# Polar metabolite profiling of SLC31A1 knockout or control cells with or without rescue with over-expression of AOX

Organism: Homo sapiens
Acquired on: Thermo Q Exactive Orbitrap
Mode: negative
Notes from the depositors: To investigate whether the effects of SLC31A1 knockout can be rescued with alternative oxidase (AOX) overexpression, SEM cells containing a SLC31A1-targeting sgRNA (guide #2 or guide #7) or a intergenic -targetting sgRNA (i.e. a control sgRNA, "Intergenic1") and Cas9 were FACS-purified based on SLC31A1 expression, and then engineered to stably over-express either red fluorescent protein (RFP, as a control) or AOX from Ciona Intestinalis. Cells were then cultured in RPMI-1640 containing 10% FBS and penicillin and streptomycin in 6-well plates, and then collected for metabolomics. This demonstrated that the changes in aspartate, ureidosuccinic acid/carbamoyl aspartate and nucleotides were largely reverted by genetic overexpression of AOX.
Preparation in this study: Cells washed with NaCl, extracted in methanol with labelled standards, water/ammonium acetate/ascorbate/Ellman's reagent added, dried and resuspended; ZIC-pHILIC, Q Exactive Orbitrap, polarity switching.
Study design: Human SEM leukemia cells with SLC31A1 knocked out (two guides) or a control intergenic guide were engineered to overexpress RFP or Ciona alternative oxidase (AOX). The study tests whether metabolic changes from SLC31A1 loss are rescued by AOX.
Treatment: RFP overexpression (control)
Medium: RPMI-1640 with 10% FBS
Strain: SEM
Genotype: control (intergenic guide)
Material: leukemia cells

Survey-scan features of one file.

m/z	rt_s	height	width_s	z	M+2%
548.829	1073	5.1e5	22	-	-
243.979	1073	5.1e5	18	-	-
481.888	1073	4.1e5	25	-	-
792.747	1073	3.5e5	22	-	-
825.064	1073	3.4e5	7	-	-
767.753	1073	3.1e5	10	-	-
707.774	1073	2.8e5	7	-	-
840.763	1073	2.2e5	13	-	-
191.951	1073	2.0e5	18	-	-
116.963	1073	2.0e5	9	-	-
454.352	1073	1.9e5	22	-	-
100.002	1073	1.9e5	16	-	-
335.398	1073	1.8e5	23	-	-
498.819	1073	1.8e5	18	-	-
718.273	1073	1.8e5	9	-	-
112.988	1073	1.5e5	10	-	-
82.087	1073	1.5e5	10	-	-
231.943	1073	1.4e5	9	-	-
349.390	1073	1.3e5	7	-	-
296.920	1074	8.7e5	29	-	-
468.856	1074	5.0e5	23	-	-
138.020	1074	1.6e6	47	-	-
789.409	1074	1.0e6	18	-	-
754.089	1074	1.0e6	20	-	-
666.283	1074	9.1e5	19	2	-
983.679	1074	8.8e5	19	-	-
171.961	1074	8.2e5	34	-	-
970.690	1074	7.8e5	20	-	-
343.897	1074	7.3e5	25	-	-
732.095	1074	7.3e5	20	-	-
613.302	1074	7.1e5	19	1	-
588.837	1074	7.0e5	19	-	-
124.001	1074	6.7e5	4	-	-
505.849	1074	6.2e5	22	-	-
898.211	1074	4.2e5	15	-	-
150.963	1074	4.2e5	37	-	-
237.932	1074	4.1e5	31	-	-
812.749	1074	4.1e5	7	-	-
580.314	1074	3.5e5	14	-	-
571.822	1074	3.0e5	9	-	-
645.293	1074	2.9e5	3	-	-
211.953	1074	2.9e5	22	-	-
698.277	1074	2.5e5	12	-	-
628.832	1074	2.5e5	26	-	-
315.903	1074	2.3e5	4	-	-
590.816	1074	2.2e5	16	-	-
699.777	1074	2.1e5	8	-	-
694.805	1074	1.9e5	10	-	-
383.889	1074	1.8e5	22	-	-
81.991	1074	1.5e5	25	-	-
734.796	1074	1.4e5	7	-	-
100.219	1074	1.3e5	28	-	-
295.038	1074	1.1e5	11	-	-
401.080	1074	1.1e5	22	-	-
555.827	1074	1.1e5	7	-	-
312.939	1074	9.2e4	9	-	-
465.856	1076	1.0e6	25	-	-
269.928	1076	7.5e5	28	-	-
633.298	1076	7.2e5	16	2	-
686.282	1076	6.9e5	22	-	-
567.832	1076	3.3e5	13	-	-
692.786	1076	3.2e5	18	-	-
449.862	1076	2.6e5	25	-	-
334.855	1076	2.5e5	31	-	-
228.909	1076	2.1e5	31	-	-
294.870	1076	2.1e5	32	-	-
294.877	1076	1.6e5	28	-	-
601.806	1076	1.4e5	12	-	-
440.924	1076	1.2e5	23	-	-
140.978	1076	1.5e6	41	-	-
802.743	1076	1.2e6	20	-	-
838.064	1076	1.0e6	19	-	-
82.975	1076	1.0e6	31	-	-
767.419	1076	7.8e5	20	-	-
739.262	1076	7.6e5	25	-	-
696.775	1076	6.3e5	6	-	-
759.767	1076	5.5e5	26	-	-
560.819	1076	4.2e5	17	-	-
878.216	1076	4.1e5	15	2	-
156.955	1076	3.9e5	23	-	-
99.006	1076	3.7e5	34	-	-
838.398	1076	3.7e5	9	-	-
790.077	1076	3.4e5	10	-	-
127.004	1076	3.2e5	7	-	-
931.195	1076	2.7e5	23	-	-
168.962	1076	2.6e5	26	-	-
683.779	1076	2.6e5	19	-	-
388.888	1076	2.4e5	11	-	-
225.969	1076	2.3e5	10	-	-
600.817	1076	2.3e5	14	-	-
420.865	1076	2.2e5	15	-	-
646.792	1076	2.0e5	20	-	-
351.963	1076	1.6e5	7	-	-
409.386	1076	1.1e5	6	-	-
400.652	1076	1.1e5	15	-	-
350.929	1076	8.3e4	7	-	-
271.946	1077	1.9e5	31	-	-
348.889	1077	1.2e6	23	-	-
336.901	1077	1.2e6	29	-	-
91.639	1077	4.5e5	10	-	-
